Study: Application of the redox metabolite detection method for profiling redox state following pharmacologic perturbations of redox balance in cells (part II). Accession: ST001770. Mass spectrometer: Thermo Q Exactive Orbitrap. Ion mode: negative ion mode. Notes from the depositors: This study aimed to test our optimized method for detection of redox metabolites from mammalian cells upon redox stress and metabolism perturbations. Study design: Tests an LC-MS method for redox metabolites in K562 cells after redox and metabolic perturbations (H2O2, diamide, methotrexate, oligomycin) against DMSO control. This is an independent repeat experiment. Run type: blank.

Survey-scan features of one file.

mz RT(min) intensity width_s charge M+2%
274.925 12.69 1.6e4 13 - -
330.010 12.73 2.3e4 11 - -
320.897 12.73 1.9e4 7 - -
344.854 12.73 1.8e4 7 - -
134.986 12.73 1.7e4 9 - -
298.157 12.73 1.6e4 5 - -
238.889 12.77 2.7e4 14 - -
250.153 12.77 2.4e4 8 - -
74.033 12.77 1.9e4 107 - -
168.961 12.77 1.8e4 11 - -
304.901 12.77 1.6e4 20 - -
410.825 12.77 1.4e4 13 - -
428.826 12.79 1.9e4 17 - -
259.920 12.80 2.2e4 11 - -
141.056 12.80 2.1e4 24 - -
268.925 12.80 2.0e4 10 - -
173.046 12.80 1.9e4 18 - -
116.035 12.80 1.8e4 33 - -
312.915 12.80 1.7e4 19 - -
123.056 12.80 1.6e4 24 - -
227.916 12.84 3.3e4 15 - -
199.134 12.84 2.8e4 55 - -
223.134 12.84 2.7e4 20 - -
173.958 12.84 2.0e4 24 - -
309.893 12.84 1.8e4 21 - -
143.035 12.84 1.7e4 15 - -
156.940 12.84 1.5e4 39 - -
199.098 12.88 2.4e4 28 - -
213.143 12.88 2.0e4 37 - -
163.077 12.88 1.9e4 18 - -
227.129 12.88 1.9e4 19 - -
114.952 12.88 1.7e4 26 - -
170.102 12.88 1.6e4 11 - -
322.863 12.88 1.6e4 15 - -
126.020 12.88 1.5e4 9 - -
116.080 12.91 3.3e4 116 - -
174.941 12.91 2.6e4 94 - -
187.061 12.91 2.4e4 28 - -
238.109 12.91 2.2e4 23 - -
114.020 12.91 2.2e4 68 - -
